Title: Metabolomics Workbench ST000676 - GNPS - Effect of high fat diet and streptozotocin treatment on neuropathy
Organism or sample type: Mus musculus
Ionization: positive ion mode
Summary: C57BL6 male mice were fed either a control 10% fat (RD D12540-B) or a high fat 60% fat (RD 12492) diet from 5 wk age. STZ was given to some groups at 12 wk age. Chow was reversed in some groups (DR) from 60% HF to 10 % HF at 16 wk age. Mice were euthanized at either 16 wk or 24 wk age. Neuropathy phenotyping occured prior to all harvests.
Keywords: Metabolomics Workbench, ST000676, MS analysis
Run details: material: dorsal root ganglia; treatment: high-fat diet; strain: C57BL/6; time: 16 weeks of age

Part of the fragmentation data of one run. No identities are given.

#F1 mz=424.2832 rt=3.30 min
strong (>30%): 237.151 323.225 424.282
medium (5-30%): 58.070 59.074 140.142 141.148 222.120 266.149 270.318 341.241 366.357 378.267 381.383 383.238 383.281 389.331 406.276 406.408
weak (<5%): 96.995 133.087 151.076 266.163 336.318 383.260

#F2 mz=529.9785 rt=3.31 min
strong (>30%): 529.980
medium (5-30%): 140.148 256.264 473.921
weak (<5%): 58.068 140.140 256.279

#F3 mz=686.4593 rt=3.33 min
strong (>30%): 279.161 391.284
medium (5-30%): 149.023 167.036 205.085 296.290 296.329 408.307
weak (<5%): 113.134 221.176 250.175 261.142 266.169 270.319 296.175 301.144 506.476 626.151 668.501 668.544

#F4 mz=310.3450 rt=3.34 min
strong (>30%): 310.344
medium (5-30%): 149.025 268.297 293.177
weak (<5%): 69.072 71.088 72.045 101.063 184.173 205.095 237.117

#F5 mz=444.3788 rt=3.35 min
strong (>30%): 444.380
medium (5-30%): 59.063
weak (<5%): 185.126 185.157 270.327 309.202 310.209 310.225 323.218 324.230 341.361 357.346 363.281 367.323 384.248 395.307 409.232 409.273 427.320 427.371 427.387

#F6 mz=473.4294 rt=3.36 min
strong (>30%): 59.064 88.114 301.136 413.262 414.262 473.433
medium (5-30%): 83.062 271.321 282.326 353.223 353.254 355.233 413.200 413.237 413.282 455.335 455.366
weak (<5%): 102.134 282.316 386.254

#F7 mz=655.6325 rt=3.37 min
strong (>30%): 270.314 638.333 655.636
medium (5-30%): 582.289
weak (<5%): 271.323 284.295 297.126 301.144 353.185 354.186 372.306 377.135 377.313 386.356 526.230 582.229 582.251 595.345 637.357 637.460

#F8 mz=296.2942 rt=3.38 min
strong (>30%): 149.023
medium (5-30%): 205.084 279.159 296.294
weak (<5%): 121.029

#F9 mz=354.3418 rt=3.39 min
strong (>30%): 336.364
medium (5-30%): 59.064 109.102 284.291 296.295 308.317 337.299 337.322 337.336
weak (<5%): 71.049 81.070 83.085 88.116 95.086 97.105 98.097 123.116 139.146 140.145 155.144 183.178 200.232 211.110 291.292 294.322 313.261 321.313 336.327

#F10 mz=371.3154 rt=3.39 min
strong (>30%): 88.114 101.063 129.054 147.066 259.192 270.314 354.331
medium (5-30%): 59.063 111.045 241.177 353.245 353.359 354.344 354.368
weak (<5%): 57.076 83.048 83.056 353.341 354.249

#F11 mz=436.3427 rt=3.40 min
strong (>30%): 149.022 391.283 436.346
medium (5-30%): 167.037 377.123 419.373
weak (<5%): 57.075 71.084 113.128 261.042 261.146 279.148 279.164 343.317 365.325 401.330 419.352

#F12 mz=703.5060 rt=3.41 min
strong (>30%): 184.069 312.326 312.353 312.373 313.371 668.465 694.983 695.017
medium (5-30%): 133.085 155.100 313.147 313.340 363.323

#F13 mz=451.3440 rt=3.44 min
strong (>30%): 451.349
medium (5-30%): 59.064 60.064 60.083 350.238 392.286
weak (<5%): 60.070

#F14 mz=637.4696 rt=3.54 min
strong (>30%): 340.356 637.465
medium (5-30%): 282.317 298.309 340.315 340.389 496.399 502.827 628.953
weak (<5%): 133.088 175.096 177.103 177.113 267.186 270.309 296.331 299.309 301.143 312.375 326.376 338.351 339.340 385.380 397.233 575.340 577.229 581.259 629.434

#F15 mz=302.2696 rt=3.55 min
strong (>30%): 226.251 285.298
medium (5-30%): 58.067 267.195 267.225 284.291 285.167 302.266
weak (<5%): 88.114 180.974 285.143 285.205

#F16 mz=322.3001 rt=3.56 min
strong (>30%): 322.301
medium (5-30%): 262.978
weak (<5%): 81.068 89.064 112.082 123.118 220.975 239.151 239.163 281.306 305.097 305.251

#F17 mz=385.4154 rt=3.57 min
strong (>30%): 88.113 385.413
medium (5-30%): 298.310
weak (<5%): 368.370

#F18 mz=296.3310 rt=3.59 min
strong (>30%): 149.024 296.332
medium (5-30%): 205.086 279.160
weak (<5%): 55.058 57.074 69.071 83.087 97.103 111.117 121.030

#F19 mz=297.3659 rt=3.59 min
strong (>30%): 149.023 150.027 280.163
medium (5-30%): 205.086 206.093
weak (<5%): 55.058 57.075 69.073 83.087 84.085 98.103 121.028 122.032 127.085

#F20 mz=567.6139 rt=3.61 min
strong (>30%): 270.315 298.310
medium (5-30%): 270.279
weak (<5%): 284.283 284.302 297.362 299.321 507.369 549.397

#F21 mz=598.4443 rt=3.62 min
strong (>30%): 301.141 598.445
medium (5-30%): 298.313 299.314 300.315
weak (<5%): 301.326 320.293

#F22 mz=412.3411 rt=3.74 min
strong (>30%): 395.389 412.344
weak (<5%): 69.071 83.086 85.066 95.087 97.101 109.102 123.118 137.132 151.148 193.200 282.283 310.264 331.330 338.332 356.225 359.319 359.361 377.331 377.373 395.276

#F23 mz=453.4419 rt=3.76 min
strong (>30%): 59.064 239.156 435.372 436.383
medium (5-30%): 411.213 418.372
weak (<5%): 88.114

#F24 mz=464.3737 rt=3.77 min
strong (>30%): 74.099 423.321
medium (5-30%): 165.090 385.964 423.336 429.353 429.380
weak (<5%): 71.093 149.031 223.064 336.340

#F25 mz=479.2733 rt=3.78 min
strong (>30%): 88.113 479.268
medium (5-30%): 89.116
weak (<5%): 88.077 391.275 421.386 477.735

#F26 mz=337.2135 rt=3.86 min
strong (>30%): 59.063 320.304 337.210
medium (5-30%): 95.088 279.089 302.291
weak (<5%): 69.073 79.058 81.068 97.102 109.106 123.084 126.136 133.103 138.137 143.123 148.124 162.131 213.203 216.949 241.238 250.227 254.256 279.105 281.272 301.288 319.310 319.341

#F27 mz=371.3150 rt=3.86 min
strong (>30%): 129.053 371.311
medium (5-30%): 59.064 101.063 111.044 147.066 241.180 259.189 270.273 315.307 326.298 326.340 353.358 353.392 354.343
weak (<5%): 55.060 57.077 71.086 71.090 71.097 88.111 165.159 259.212 285.327 298.322 311.046 354.328 354.364

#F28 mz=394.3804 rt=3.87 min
strong (>30%): 59.063 149.023 150.028 151.031 152.031 282.171 359.214
medium (5-30%): 72.092 116.140 167.031 169.038 170.041 195.116 229.947 377.256 377.271 377.332
weak (<5%): 88.115 168.039 170.052 293.200 359.972

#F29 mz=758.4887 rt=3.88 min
strong (>30%): 758.487
medium (5-30%): 740.512
weak (<5%): 59.062 59.069 184.066 368.384 413.246 741.552

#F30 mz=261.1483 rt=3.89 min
strong (>30%): 98.976
medium (5-30%): 99.979 140.004 141.007 158.996 159.030 160.009 201.017
weak (<5%): 149.019 201.058

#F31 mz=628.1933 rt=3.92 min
strong (>30%): 355.070 371.101 628.194
medium (5-30%): 207.032 223.063 266.998 281.050 297.079 341.017 429.094 445.118 593.165 611.163
weak (<5%): 73.048 241.071 241.086 267.019 339.033 355.222 389.107 429.075

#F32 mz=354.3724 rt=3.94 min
strong (>30%): 319.301 326.338 336.322 336.364 337.316 337.337
medium (5-30%): 57.073 59.068 74.098 81.073 83.091 85.099 85.111 88.076 88.119 95.084 103.074 111.118 127.084 175.136 199.965 302.292 313.085 318.314 319.321 320.299 320.320 336.351

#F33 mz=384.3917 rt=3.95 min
strong (>30%): 302.149 326.341 366.327 366.376 367.363
medium (5-30%): 59.063 69.075 83.086 97.099 102.131 104.990 113.078 163.110 189.131 256.261 282.315 288.931 296.301 310.304 310.323 310.356 324.317 338.410 339.339 366.409 367.218 367.313 367.346

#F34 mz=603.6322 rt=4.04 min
strong (>30%): 284.331 603.633
weak (<5%): 59.062 285.338 415.321 415.349 527.374 544.354 545.390

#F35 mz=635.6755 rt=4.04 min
strong (>30%): 284.333 352.357 635.676
medium (5-30%): 285.332 298.311 618.419 618.454
weak (<5%): 282.284 312.353 350.338 351.344 351.359 352.209 352.309 356.410 357.282 357.406 491.303 575.285

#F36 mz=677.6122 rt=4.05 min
strong (>30%): 284.330 285.334 286.337 677.618
medium (5-30%): 287.341
weak (<5%): 394.366 482.450 579.534

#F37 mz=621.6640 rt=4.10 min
strong (>30%): 284.332 338.342 621.666
weak (<5%): 285.334 526.231

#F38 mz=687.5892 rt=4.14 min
strong (>30%): 149.022 284.331 391.284 392.288 687.581
medium (5-30%): 150.025 167.032 205.084 279.157 280.161 285.339 297.178 368.386 571.390
weak (<5%): 113.131 114.134 168.042 261.148 262.154 296.182 296.324 297.325 408.321 409.280 409.310 523.199 627.324 652.475

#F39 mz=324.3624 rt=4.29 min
strong (>30%): 324.362
medium (5-30%): 149.024 279.159
weak (<5%): 55.057 86.098 205.089 279.090 282.182 289.171 306.314 307.187 307.237

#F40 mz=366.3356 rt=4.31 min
strong (>30%): 88.114 366.337
medium (5-30%): 348.329
weak (<5%): 110.061 279.094 296.332 338.344

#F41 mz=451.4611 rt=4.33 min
strong (>30%): 451.463
medium (5-30%): 59.064 140.141 393.382
weak (<5%): 58.069 60.063 60.072 60.091 88.118 102.128 102.132 149.022 149.053 284.328 311.160 350.342 410.314 415.403 449.914

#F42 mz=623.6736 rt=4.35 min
strong (>30%): 284.332 340.358 623.668
medium (5-30%): 285.333 286.305 312.325 352.245 606.477
weak (<5%): 149.023 256.264 286.167 326.326 334.237 339.334 339.363 340.317 348.254 588.439 605.544 614.936

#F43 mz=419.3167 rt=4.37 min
strong (>30%): 149.024 419.312
medium (5-30%): 71.088 85.104 127.148 167.032 275.159 293.181 402.347
weak (<5%): 57.071 57.075 58.070 65.039 85.115 121.028 149.098 167.042 384.325

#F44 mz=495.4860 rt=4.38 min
strong (>30%): 413.265 495.485
medium (5-30%): 301.139 477.477 478.458
weak (<5%): 59.062 88.111 208.162 270.319 283.322 284.325 349.329 413.303 434.447 434.472 437.394 437.412 437.428 454.224 460.430 460.453 478.421

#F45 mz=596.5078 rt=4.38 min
strong (>30%): 284.331 596.502
medium (5-30%): 270.311 285.170 285.335 579.488
weak (<5%): 89.061 177.113 221.145 270.326 285.358 317.114 376.289 459.010 495.527 561.444 561.476 561.510 578.394 579.465 579.522

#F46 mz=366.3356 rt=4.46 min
strong (>30%): 88.114 366.341
medium (5-30%): 348.331
weak (<5%): 110.060 279.087 296.331 338.342

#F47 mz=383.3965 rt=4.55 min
strong (>30%): 301.138 383.400
medium (5-30%): 81.072 145.099 149.129 365.336
weak (<5%): 59.063 88.114 109.111 183.176 270.312 291.303 324.320 339.007

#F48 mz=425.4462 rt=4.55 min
strong (>30%): 88.114 326.343
medium (5-30%): 350.345 408.349 408.363
weak (<5%): 88.075 121.104 270.316 281.298 282.315 299.305 339.354 408.406

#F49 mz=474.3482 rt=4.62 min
strong (>30%): 361.193 362.197 418.260
medium (5-30%): 249.068 250.072 305.131 306.134 417.256

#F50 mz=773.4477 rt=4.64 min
strong (>30%): 495.299 773.448
medium (5-30%): 301.141
weak (<5%): 299.317 300.325 474.328 475.324

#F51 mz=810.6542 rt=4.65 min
strong (>30%): 473.319 810.653
medium (5-30%): 338.379 361.194 417.257
weak (<5%): 184.071 305.122 336.246 337.235 338.343 354.248 355.253 371.251 372.269 373.258 373.272 390.275 631.523 775.553 793.513
